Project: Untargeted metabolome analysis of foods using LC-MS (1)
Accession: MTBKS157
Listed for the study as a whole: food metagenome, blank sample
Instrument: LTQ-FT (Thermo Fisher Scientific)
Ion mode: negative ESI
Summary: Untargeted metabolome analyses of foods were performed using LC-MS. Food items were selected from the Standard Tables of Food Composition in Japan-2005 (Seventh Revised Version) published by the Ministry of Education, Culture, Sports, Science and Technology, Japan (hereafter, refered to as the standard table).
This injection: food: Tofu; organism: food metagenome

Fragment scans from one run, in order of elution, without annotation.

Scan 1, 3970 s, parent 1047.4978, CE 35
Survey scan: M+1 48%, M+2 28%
```text
1011.5880, 100
```

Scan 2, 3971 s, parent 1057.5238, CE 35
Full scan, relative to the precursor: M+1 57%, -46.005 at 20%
```text
507.4615, 33
719.7590, 100
747.4495, 79
851.5936, 75
943.7214, 17
963.4380, 30
1013.5042, 43
1040.7694, 20
1041.9197, 55
```

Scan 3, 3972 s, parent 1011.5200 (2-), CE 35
```text
509.5497, 7
525.4480, 12
527.5637, 44
595.5895, 30
615.5302, 4
623.4347, 21
641.5488, 39
667.4147, 20
685.4007, 87
803.4285, 81
821.4419, 15
865.6010, 15
923.4976, 8
949.5679, 94
964.5771, 7
965.5292, 9
967.7622, 6
993.3967, 100
```

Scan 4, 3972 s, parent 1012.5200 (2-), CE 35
```text
527.4305, 62
528.4457, 25
595.5665, 24
596.4584, 19
641.4684, 43
642.5422, 54
685.4528, 75
686.4709, 87
803.4531, 61
804.4680, 59
865.4940, 21
866.4716, 18
923.6273, 17
949.6310, 69
950.6589, 79
993.4601, 83
994.5233, 100
1997.9376, 50
```

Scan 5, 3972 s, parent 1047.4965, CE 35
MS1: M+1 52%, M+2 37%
```text
444.9372, 100
643.2289, 88
820.5786, 85
1011.8716, 37
```

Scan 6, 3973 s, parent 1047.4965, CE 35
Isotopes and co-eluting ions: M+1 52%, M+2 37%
```text
800.1471, 47
941.6646, 74
952.4583, 51
989.3977, 100
1012.7095, 38
```

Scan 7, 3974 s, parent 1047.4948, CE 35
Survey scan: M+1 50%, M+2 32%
```text
541.2098, 63
903.5320, 100
1003.3064, 62
1011.9497, 45
1030.2250, 59
```

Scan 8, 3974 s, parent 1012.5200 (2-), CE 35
```text
527.5216, 44
528.5614, 20
595.4298, 37
623.5322, 19
641.4655, 53
642.4598, 26
667.3825, 14
685.4329, 93
686.5264, 52
803.4653, 73
804.5487, 61
822.6035, 15
865.4457, 18
866.5010, 17
949.5311, 85
950.5408, 68
993.4576, 100
994.5708, 80
```

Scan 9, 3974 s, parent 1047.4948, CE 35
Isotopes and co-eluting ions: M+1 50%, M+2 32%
```text
592.9030, 14
887.0496, 41
896.7681, 12
898.6262, 73
902.5306, 50
912.0349, 13
957.1548, 21
989.1276, 89
1012.6921, 100
1029.3982, 83
```

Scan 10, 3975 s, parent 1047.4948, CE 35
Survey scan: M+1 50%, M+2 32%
```text
531.1775, 10
723.4687, 45
827.7753, 24
885.6146, 8
891.5916, 7
903.5850, 80
959.6553, 6
967.2405, 59
989.5803, 15
1004.0079, 27
1011.5732, 100
1012.7019, 67
1013.7607, 67
1031.5812, 57
```

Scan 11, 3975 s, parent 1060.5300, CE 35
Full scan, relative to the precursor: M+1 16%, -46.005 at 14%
```text
470.1399, 31
729.6146, 19
794.4575, 86
826.4330, 71
909.6638, 66
948.0754, 56
970.7124, 27
972.7991, 19
984.4185, 44
1017.4272, 100
1027.8512, 71
1030.4164, 39
1041.1987, 48
1042.4358, 25
```

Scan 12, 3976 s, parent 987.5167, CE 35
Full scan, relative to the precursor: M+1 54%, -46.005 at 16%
```text
655.5088, 18
680.2398, 33
764.7423, 22
818.7582, 10
859.3549, 100
881.0752, 36
925.4463, 75
950.6476, 10
952.2939, 27
970.4801, 30
976.0533, 73
```

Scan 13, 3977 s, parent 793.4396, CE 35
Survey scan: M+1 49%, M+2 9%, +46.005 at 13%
```text
257.0746, 2
329.2921, 4
339.3203, 3
423.3978, 3
435.3990, 8
455.4135, 32
463.2462, 8
465.3289, 2
481.4934, 2
483.2679, 3
495.3278, 3
523.6417, 17
533.6165, 3
551.4851, 2
613.5215, 100
631.4827, 10
749.7355, 6
756.4150, 2
```

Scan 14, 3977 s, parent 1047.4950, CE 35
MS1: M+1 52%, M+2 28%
```text
865.6069, 24
959.7712, 34
990.0039, 43
1012.5592, 100
```

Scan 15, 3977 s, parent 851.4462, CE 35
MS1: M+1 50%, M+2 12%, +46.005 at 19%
```text
807.5671, 100
```

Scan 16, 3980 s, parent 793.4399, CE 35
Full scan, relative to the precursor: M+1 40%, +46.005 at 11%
```text
307.3345, 3
323.3557, 10
329.3337, 4
407.4594, 6
435.4290, 10
455.4902, 33
463.3870, 8
495.5435, 4
497.5498, 3
523.5352, 32
551.5865, 3
577.4711, 3
595.5639, 5
613.5455, 100
631.6818, 4
705.5417, 3
```

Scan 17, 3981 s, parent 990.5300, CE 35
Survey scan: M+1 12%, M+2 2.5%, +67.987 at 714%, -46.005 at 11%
```text
348.9058, 29
418.9156, 29
420.2173, 96
725.7417, 30
808.2941, 58
811.6173, 100
828.5814, 53
878.6421, 78
879.5656, 52
891.8431, 27
922.0779, 25
927.5171, 46
930.4911, 24
937.1912, 64
946.7642, 25
952.6006, 25
954.4083, 83
972.7661, 47
```

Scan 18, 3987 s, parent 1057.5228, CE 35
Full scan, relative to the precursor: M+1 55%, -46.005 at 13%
```text
626.1703, 35
641.6063, 31
644.8600, 12
709.2295, 9
713.2897, 15
727.4294, 21
907.2313, 57
911.3293, 38
941.5360, 61
943.4430, 45
956.5437, 22
964.5103, 8
965.5387, 100
983.5132, 12
993.7936, 8
999.5291, 43
1023.0829, 19
```

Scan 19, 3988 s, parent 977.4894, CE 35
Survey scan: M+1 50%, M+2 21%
```text
934.5952, 3
941.5378, 100
```

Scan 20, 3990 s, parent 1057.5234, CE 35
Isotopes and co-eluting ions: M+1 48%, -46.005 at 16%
```text
742.5853, 8
907.1835, 11
913.6415, 7
941.5156, 31
953.7358, 39
965.6008, 100
967.0907, 8
967.8293, 64
994.5468, 22
995.5509, 76
999.4679, 8
1021.4773, 64
1039.3994, 38
```

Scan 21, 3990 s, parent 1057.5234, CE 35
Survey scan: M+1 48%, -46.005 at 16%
```text
475.3507, 11
618.6528, 100
716.2665, 13
870.5919, 14
906.0229, 20
942.7888, 14
954.7141, 5
965.6390, 7
966.5880, 36
969.5803, 21
1015.7061, 23
1022.4418, 11
1028.2808, 25
1039.0309, 25
1039.6948, 13
```

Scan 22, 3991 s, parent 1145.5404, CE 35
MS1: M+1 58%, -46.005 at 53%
```text
318.9028, 23
791.9076, 16
808.8280, 16
820.4023, 49
930.9208, 37
964.6525, 31
1004.1586, 28
1007.6383, 66
1081.1548, 48
1087.5120, 17
1109.3347, 100
1114.6466, 16
1128.1440, 99
```

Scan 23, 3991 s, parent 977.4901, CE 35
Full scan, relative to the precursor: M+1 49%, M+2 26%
```text
934.3201, 5
935.5472, 4
941.6979, 44
942.6402, 100
```

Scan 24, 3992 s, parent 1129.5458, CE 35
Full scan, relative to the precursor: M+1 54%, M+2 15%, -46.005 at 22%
```text
645.5463, 26
714.2850, 23
802.6450, 63
803.6040, 35
875.8015, 37
880.5585, 35
941.4430, 39
942.7307, 100
969.7889, 37
978.9170, 33
1040.5276, 60
1041.5779, 32
1066.9761, 53
1067.9106, 48
1077.9807, 70
1084.7063, 37
1110.0510, 48
1111.8864, 29
```

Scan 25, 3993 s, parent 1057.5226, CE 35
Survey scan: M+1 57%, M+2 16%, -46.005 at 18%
```text
565.0450, 5
639.4033, 15
707.8165, 5
726.3923, 17
745.5300, 15
872.1853, 69
895.6270, 9
941.4963, 75
943.4528, 10
953.5691, 18
965.5337, 100
994.0380, 27
1021.6771, 34
1039.5596, 33
```

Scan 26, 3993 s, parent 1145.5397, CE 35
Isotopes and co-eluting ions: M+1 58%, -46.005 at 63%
```text
656.4673, 100
945.3015, 22
983.7461, 36
990.7469, 96
1099.4919, 95
1100.6121, 26
1104.9739, 34
1108.8645, 21
1109.6760, 46
1129.2263, 27
```

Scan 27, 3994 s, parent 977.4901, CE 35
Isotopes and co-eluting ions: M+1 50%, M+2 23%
```text
798.5345, 4
934.7867, 2
941.5756, 58
942.6114, 100
960.5906, 4
```

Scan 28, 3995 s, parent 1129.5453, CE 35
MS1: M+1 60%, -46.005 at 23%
```text
697.5510, 25
713.4906, 32
802.7037, 21
803.4546, 20
824.7772, 19
924.4789, 25
941.1411, 29
942.1638, 21
943.8235, 81
968.8157, 24
979.3768, 14
996.6301, 22
1040.4943, 76
1041.4700, 79
1055.6482, 37
1066.6865, 21
1091.0437, 18
1110.5365, 100
```

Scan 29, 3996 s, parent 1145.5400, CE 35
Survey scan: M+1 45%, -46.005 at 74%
```text
323.1560, 49
655.2945, 64
706.1259, 63
995.3921, 55
1086.4210, 100
1109.1970, 36
1127.3625, 26
```

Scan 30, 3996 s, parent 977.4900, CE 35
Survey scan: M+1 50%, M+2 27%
```text
934.5154, 4
941.5823, 100
942.6098, 72
```

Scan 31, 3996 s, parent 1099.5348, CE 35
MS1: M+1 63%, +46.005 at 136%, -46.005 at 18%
```text
499.0926, 3
667.6748, 10
733.6305, 3
734.3011, 7
925.4634, 3
929.8998, 7
941.5129, 4
942.7211, 6
957.6476, 32
961.5110, 3
977.6611, 13
985.6221, 89
1003.8939, 11
1025.3550, 7
1055.3413, 41
1076.9547, 11
1079.6415, 3
1081.5554, 100
```

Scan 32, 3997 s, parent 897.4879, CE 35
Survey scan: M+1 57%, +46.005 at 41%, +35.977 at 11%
```text
393.2266, 5
425.4682, 4
439.2071, 4
455.4314, 5
457.4633, 35
525.5861, 62
553.4745, 6
571.2928, 12
596.8469, 4
597.4986, 34
615.5297, 100
633.6290, 5
703.5003, 21
721.4977, 4
747.7153, 5
765.5966, 54
835.4523, 10
879.5848, 88
```

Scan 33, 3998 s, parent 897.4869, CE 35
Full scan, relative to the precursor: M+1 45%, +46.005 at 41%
```text
421.2121, 4
425.4072, 10
455.4031, 11
457.4945, 42
497.3332, 4
525.5251, 100
553.4510, 6
571.4177, 6
597.3185, 26
615.4325, 88
633.3633, 6
703.4099, 33
721.2192, 7
747.5345, 11
765.6270, 77
835.4183, 16
846.4510, 4
879.4446, 86
```

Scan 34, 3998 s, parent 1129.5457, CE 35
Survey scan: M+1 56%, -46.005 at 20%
```text
615.7106, 28
941.4801, 27
942.7311, 16
943.4797, 43
954.4865, 47
968.5012, 53
978.4219, 53
983.2679, 21
987.6577, 20
995.7411, 29
1022.0061, 22
1040.5729, 100
1041.7434, 64
1066.5303, 50
1067.8220, 14
1075.4102, 24
1093.3044, 34
1110.6863, 54
```

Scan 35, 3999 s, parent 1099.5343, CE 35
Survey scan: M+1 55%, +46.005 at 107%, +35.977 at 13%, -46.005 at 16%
```text
463.2196, 3
580.7620, 10
651.5057, 25
689.3580, 5
884.3918, 4
912.5879, 7
941.6100, 8
957.5465, 14
959.6569, 4
985.5688, 63
1019.3168, 8
1032.7092, 7
1037.3070, 5
1041.6740, 7
1055.5792, 22
1063.6803, 5
1067.5344, 14
1081.3986, 100
```

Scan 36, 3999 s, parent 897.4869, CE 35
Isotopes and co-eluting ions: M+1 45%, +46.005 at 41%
```text
437.4712, 24
457.4636, 42
458.4569, 12
525.4561, 100
526.5219, 26
597.3705, 32
598.3494, 13
615.4583, 78
616.4692, 38
703.4960, 34
704.3879, 9
721.4495, 15
747.6183, 12
765.5054, 58
766.5436, 27
835.5651, 10
879.4435, 83
880.5287, 30
```

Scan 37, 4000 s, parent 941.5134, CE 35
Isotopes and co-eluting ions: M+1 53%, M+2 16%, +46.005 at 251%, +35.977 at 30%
```text
439.7007, 11
440.5280, 20
509.5317, 55
510.4969, 100
511.5052, 29
526.5511, 17
538.5154, 10
581.5204, 13
582.4948, 35
598.5992, 11
616.4213, 18
734.5163, 23
780.1157, 11
796.4187, 10
880.5115, 36
881.6340, 24
924.5001, 83
925.5213, 44
```

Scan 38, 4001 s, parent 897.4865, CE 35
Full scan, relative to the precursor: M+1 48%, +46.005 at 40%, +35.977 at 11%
```text
381.0975, 3
437.5298, 25
439.4405, 4
455.2321, 5
457.3788, 55
507.6662, 4
525.5431, 100
553.5165, 8
571.4680, 10
597.3593, 38
615.5098, 93
703.4150, 28
721.4980, 10
747.5801, 13
765.5797, 56
835.4764, 8
846.6374, 3
879.4647, 92
```

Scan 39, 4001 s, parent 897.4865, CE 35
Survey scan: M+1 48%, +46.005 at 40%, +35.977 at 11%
```text
437.3951, 26
438.4288, 10
457.4244, 40
458.4868, 14
525.4956, 100
526.5525, 28
597.4296, 47
598.4567, 9
615.4854, 96
616.5084, 50
703.3782, 19
747.3852, 14
748.6113, 12
765.4777, 45
766.5036, 32
835.4556, 17
879.4222, 85
880.5667, 40
```

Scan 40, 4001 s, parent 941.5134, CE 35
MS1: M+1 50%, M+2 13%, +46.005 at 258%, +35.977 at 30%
```text
442.5283, 8
509.4736, 29
510.4832, 100
525.6725, 8
526.6328, 25
581.3052, 8
582.4076, 24
598.3019, 13
616.4585, 17
617.5744, 10
734.5698, 14
735.6301, 11
780.5610, 10
796.3868, 14
880.4821, 29
881.5710, 17
924.5051, 77
925.5910, 37
```

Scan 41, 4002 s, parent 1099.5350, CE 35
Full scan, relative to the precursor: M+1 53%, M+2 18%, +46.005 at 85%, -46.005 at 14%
```text
499.1269, 15
525.3677, 3
573.8398, 6
639.6520, 6
937.3933, 15
941.7964, 20
957.6660, 72
966.6910, 5
969.7344, 5
983.3101, 7
985.6390, 100
998.2595, 25
1025.5004, 24
1041.6780, 6
1053.2201, 6
1055.6177, 90
1066.4210, 4
1081.5770, 62
```

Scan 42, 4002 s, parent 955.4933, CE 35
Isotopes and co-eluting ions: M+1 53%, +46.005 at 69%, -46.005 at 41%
```text
435.3123, 11
453.2250, 7
455.5159, 5
523.4033, 60
553.3270, 7
595.2609, 18
613.4999, 25
747.4009, 5
787.4778, 15
793.6351, 14
795.3140, 10
796.5721, 11
893.2703, 15
897.5771, 49
919.3817, 36
919.9942, 6
936.5629, 76
937.5953, 100
```

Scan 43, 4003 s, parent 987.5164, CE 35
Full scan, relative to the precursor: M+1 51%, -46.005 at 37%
```text
555.7662, 24
670.1680, 6
670.7849, 20
694.6111, 4
858.8176, 8
875.8739, 29
883.4612, 18
894.8440, 39
898.8177, 8
911.3818, 18
914.5670, 9
926.6932, 12
950.5604, 29
952.5023, 100
```

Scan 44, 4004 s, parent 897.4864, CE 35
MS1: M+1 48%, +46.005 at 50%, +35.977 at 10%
```text
437.3920, 32
438.4175, 10
457.4406, 42
458.4598, 12
525.4711, 97
526.5366, 21
597.3067, 29
615.4597, 100
616.4307, 41
633.6205, 9
703.4506, 23
704.5161, 17
747.5059, 10
765.4902, 66
766.5801, 31
835.4982, 8
879.4341, 85
880.5644, 47
```

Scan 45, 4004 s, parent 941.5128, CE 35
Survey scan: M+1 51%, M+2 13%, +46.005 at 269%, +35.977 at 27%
```text
457.2650, 9
458.4282, 14
509.5350, 46
510.4860, 66
511.4568, 10
525.7640, 15
526.6241, 19
582.3342, 23
598.3736, 12
615.4757, 13
616.5278, 24
617.4368, 13
734.5242, 18
735.4880, 12
880.5014, 29
881.5118, 20
924.4639, 100
925.5714, 35
```

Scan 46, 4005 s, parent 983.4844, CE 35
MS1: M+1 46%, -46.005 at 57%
```text
433.3476, 4
609.3962, 3
622.4985, 5
667.5599, 13
733.1412, 5
793.3469, 15
824.6625, 6
879.6025, 100
887.8032, 4
897.5958, 30
898.6251, 29
899.7521, 7
909.5396, 24
923.0381, 5
937.4503, 7
945.4905, 5
960.2263, 16
965.8439, 13
```

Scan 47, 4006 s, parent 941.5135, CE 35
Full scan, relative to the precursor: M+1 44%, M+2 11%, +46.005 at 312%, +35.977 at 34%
```text
439.3898, 17
457.3993, 23
509.4456, 27
510.4973, 62
511.5215, 22
525.5335, 15
526.5670, 39
582.4348, 20
615.4081, 16
616.4046, 46
734.5182, 26
735.5046, 29
780.3469, 14
880.4915, 36
881.5952, 20
923.6002, 14
924.4807, 100
925.5067, 70
```

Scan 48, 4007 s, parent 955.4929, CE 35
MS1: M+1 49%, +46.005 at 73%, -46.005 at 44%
```text
407.3992, 10
435.4659, 14
453.2715, 12
455.4067, 20
523.4214, 81
595.4072, 45
613.5631, 47
631.5795, 13
731.5097, 28
787.5457, 32
793.5598, 46
796.6073, 22
797.5364, 11
893.6426, 22
897.5948, 28
919.2687, 11
936.5151, 72
937.4728, 100
```

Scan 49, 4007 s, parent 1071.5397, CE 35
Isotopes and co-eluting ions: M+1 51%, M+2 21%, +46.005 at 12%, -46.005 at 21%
```text
457.2465, 5
569.1687, 8
745.4846, 21
781.2394, 7
869.9314, 12
899.0366, 5
941.7136, 11
956.3777, 12
957.7037, 14
965.3254, 5
967.4254, 70
969.6102, 7
983.5162, 100
995.7693, 5
1009.6888, 23
1027.2751, 5
1043.0720, 5
1053.3777, 36
```

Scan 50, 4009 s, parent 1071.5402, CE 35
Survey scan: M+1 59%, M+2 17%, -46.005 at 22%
```text
567.2859, 9
733.3141, 7
745.8342, 14
845.6821, 6
923.6237, 8
941.4261, 9
956.3707, 4
957.6444, 7
963.4686, 4
967.5699, 69
981.4899, 7
983.5791, 100
1009.6901, 12
1011.3645, 8
1027.5803, 10
1034.4830, 6
1035.2638, 21
1053.5247, 42
```

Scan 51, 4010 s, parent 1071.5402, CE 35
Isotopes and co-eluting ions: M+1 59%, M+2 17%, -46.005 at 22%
```text
570.5023, 8
746.2231, 9
759.6956, 21
848.7097, 5
914.6462, 10
926.7203, 9
967.6278, 26
968.5328, 88
983.5192, 76
984.6318, 100
1007.8573, 5
1008.8121, 7
1010.6167, 22
1027.3375, 20
1028.6646, 13
1035.1626, 6
1036.5308, 6
1054.6268, 17
```

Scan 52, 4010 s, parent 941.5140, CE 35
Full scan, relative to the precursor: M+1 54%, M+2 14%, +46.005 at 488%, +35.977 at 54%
```text
425.3658, 6
437.3903, 13
439.3746, 16
441.4808, 5
457.5120, 19
509.4705, 68
525.4385, 52
537.4659, 4
581.3323, 19
597.3676, 15
615.4648, 44
733.5367, 36
751.5899, 11
777.4240, 5
795.6055, 21
879.5836, 62
896.4620, 4
923.4002, 100
```

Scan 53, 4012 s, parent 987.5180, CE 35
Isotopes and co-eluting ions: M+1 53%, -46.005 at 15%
```text
425.4292, 7
426.8175, 28
592.3394, 5
601.6961, 9
735.2489, 4
743.4634, 6
795.8423, 21
842.7184, 12
853.5510, 10
871.7086, 43
879.8870, 30
907.1599, 20
951.4954, 100
969.4636, 18
```

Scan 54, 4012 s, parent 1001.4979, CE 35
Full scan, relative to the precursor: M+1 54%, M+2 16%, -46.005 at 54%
```text
320.0252, 5
519.5030, 8
734.4806, 6
895.8202, 14
896.7689, 35
897.6879, 20
927.8151, 6
941.8507, 39
943.6992, 16
958.5432, 21
959.6218, 17
963.5592, 100
965.6179, 38
981.6669, 18
```

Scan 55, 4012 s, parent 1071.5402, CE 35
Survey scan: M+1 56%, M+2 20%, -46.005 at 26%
```text
745.5314, 8
863.6665, 4
912.4896, 3
925.6598, 4
956.7073, 3
965.5707, 4
967.7609, 28
983.6329, 100
1009.8251, 8
1039.6469, 3
1053.4197, 10
```

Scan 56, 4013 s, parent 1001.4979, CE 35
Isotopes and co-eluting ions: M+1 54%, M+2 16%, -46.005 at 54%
```text
640.8031, 16
676.6077, 36
766.6978, 31
802.3082, 22
803.7634, 100
818.8916, 12
898.1783, 23
898.9099, 34
924.7548, 40
939.3591, 37
959.6821, 44
964.4958, 28
966.5984, 19
972.1843, 23
```

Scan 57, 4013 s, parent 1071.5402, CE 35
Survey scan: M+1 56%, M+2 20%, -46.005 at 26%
```text
570.5693, 3
746.8120, 7
864.8170, 3
906.6296, 3
958.9738, 5
967.8204, 8
968.5134, 34
983.6882, 29
984.6709, 100
1008.8005, 3
1010.1553, 17
1012.8007, 3
1013.8318, 3
1027.4961, 4
1028.6875, 11
1034.6204, 3
1036.2795, 3
1054.6437, 15
```

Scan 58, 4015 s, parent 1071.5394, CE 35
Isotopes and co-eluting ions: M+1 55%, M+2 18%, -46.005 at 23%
```text
744.9713, 10
948.6213, 9
958.6279, 14
967.6421, 5
968.6185, 33
970.6060, 4
983.6224, 22
984.5680, 100
1009.3877, 7
1010.7598, 22
1028.8478, 14
1054.7385, 12
```

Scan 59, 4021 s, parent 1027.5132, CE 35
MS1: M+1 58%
```text
391.2696, 18
571.4450, 18
639.6082, 16
640.7281, 30
730.3295, 53
731.5541, 24
747.3657, 13
819.6576, 14
836.6628, 18
880.4336, 16
892.8541, 38
894.7267, 45
895.5815, 16
942.6842, 19
947.3187, 18
965.5071, 25
1008.5048, 81
1009.4990, 100
```

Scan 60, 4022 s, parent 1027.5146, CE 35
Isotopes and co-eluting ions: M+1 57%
```text
554.6641, 12
571.5682, 38
623.7696, 18
639.5441, 17
640.5193, 22
668.2914, 14
730.4548, 69
731.6018, 74
850.9122, 15
879.9083, 30
880.5770, 32
893.4615, 19
894.6320, 21
895.4987, 30
923.5828, 23
983.5135, 15
1008.4822, 20
1009.5605, 100
```

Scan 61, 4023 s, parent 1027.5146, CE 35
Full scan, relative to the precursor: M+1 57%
```text
378.2856, 55
480.4734, 22
553.8229, 25
586.1381, 21
611.7753, 34
640.5244, 24
686.8434, 27
713.3144, 30
730.5765, 27
731.6029, 21
732.5471, 32
802.5781, 20
882.2065, 23
913.1761, 26
947.5062, 25
984.6108, 100
1009.4724, 76
1010.5254, 45
```

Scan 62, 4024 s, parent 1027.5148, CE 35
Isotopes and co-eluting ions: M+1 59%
```text
611.5858, 11
641.4785, 10
703.9207, 30
730.6973, 56
731.5551, 33
747.4702, 10
892.1146, 10
893.5902, 18
894.6715, 28
895.4740, 32
942.4976, 14
947.7322, 12
951.6349, 12
954.6561, 10
965.5493, 14
983.6241, 21
1008.5769, 75
1009.6146, 100
```

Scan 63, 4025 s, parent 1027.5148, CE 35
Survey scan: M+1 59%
```text
500.3906, 34
554.5421, 22
555.5172, 33
639.5875, 24
732.2430, 88
747.2748, 31
766.3998, 27
797.0050, 23
820.6506, 15
852.4736, 21
881.6442, 15
938.4420, 21
954.3098, 23
956.5376, 18
966.0586, 34
984.4908, 67
1009.6506, 100
1010.4456, 42
```

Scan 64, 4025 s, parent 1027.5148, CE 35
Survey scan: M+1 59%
```text
464.3984, 3
543.5432, 6
639.7514, 15
643.6001, 4
733.3928, 6
831.4580, 5
882.7316, 16
955.4934, 100
957.6174, 6
985.2538, 6
993.3779, 44
993.9910, 10
1010.3492, 3
1011.6628, 5
```

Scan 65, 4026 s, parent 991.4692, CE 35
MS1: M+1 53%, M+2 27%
```text
682.4313, 11
755.4646, 13
777.9036, 56
811.4613, 21
815.4435, 19
845.4384, 11
878.4282, 8
880.9058, 11
906.9700, 21
910.4152, 26
923.4091, 100
929.4763, 17
955.3119, 36
```

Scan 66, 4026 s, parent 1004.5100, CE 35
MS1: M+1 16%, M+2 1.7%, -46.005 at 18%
```text
462.3198, 17
624.5530, 14
722.2512, 38
735.3027, 20
842.5747, 32
917.2708, 14
927.8628, 29
941.4397, 100
967.1470, 76
987.6902, 33
```

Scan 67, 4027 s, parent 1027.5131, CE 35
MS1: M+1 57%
```text
440.5330, 5
731.4883, 2
818.9615, 9
892.7660, 5
893.5410, 4
896.4723, 4
914.5240, 6
924.4318, 3
966.4944, 9
970.8342, 2
983.4609, 10
984.5867, 100
986.6187, 5
1008.4097, 2
1010.8110, 15
```

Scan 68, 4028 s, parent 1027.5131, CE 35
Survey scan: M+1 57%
```text
376.0700, 2
749.4399, 8
816.0553, 4
831.4062, 9
838.4352, 4
894.7397, 3
912.7424, 12
924.4951, 5
943.7311, 7
955.6116, 57
967.7859, 6
969.9131, 6
985.5383, 100
1011.4397, 5
```

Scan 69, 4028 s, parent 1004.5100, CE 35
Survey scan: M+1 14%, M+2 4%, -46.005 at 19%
```text
344.3670, 10
483.2052, 5
512.9690, 16
525.1135, 14
548.0240, 25
565.6545, 5
666.2762, 8
722.2093, 6
723.4830, 10
831.2478, 26
834.3530, 4
840.4618, 12
842.6769, 6
924.4869, 14
941.5909, 100
961.4673, 11
985.9365, 19
```

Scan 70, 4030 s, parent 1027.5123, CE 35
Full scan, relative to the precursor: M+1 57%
```text
522.1104, 3
685.6930, 3
884.8367, 3
943.6305, 16
955.5817, 49
984.4658, 46
985.5367, 100
986.4969, 3
993.4330, 13
1010.4982, 6
1015.9080, 4
```

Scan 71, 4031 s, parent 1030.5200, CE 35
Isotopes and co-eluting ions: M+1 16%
```text
658.1369, 8
750.5011, 3
814.5088, 4
940.4880, 11
941.5977, 4
944.1670, 7
956.6345, 69
968.6869, 3
985.1875, 12
986.5787, 100
994.5242, 15
```

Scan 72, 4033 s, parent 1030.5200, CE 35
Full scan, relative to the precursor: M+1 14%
```text
731.7681, 4
756.2324, 5
923.9509, 7
927.1897, 6
939.7256, 5
956.5842, 30
985.6404, 66
986.4958, 100
1010.6548, 4
```

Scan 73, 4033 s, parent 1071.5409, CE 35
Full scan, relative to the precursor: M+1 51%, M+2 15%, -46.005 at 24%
```text
669.8993, 8
678.2135, 36
828.8267, 10
863.7142, 13
907.2826, 16
937.6752, 7
940.3492, 21
957.7051, 8
967.5771, 76
983.4948, 36
985.6133, 37
1007.7999, 23
1009.5278, 61
1027.5880, 49
1052.4259, 15
1053.4554, 100
```

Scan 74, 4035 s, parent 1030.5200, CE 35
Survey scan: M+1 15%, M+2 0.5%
```text
397.2990, 3
547.3408, 3
818.6393, 12
868.7762, 4
889.2745, 2
934.5258, 6
956.3400, 24
957.0048, 13
985.7268, 16
986.5955, 100
```
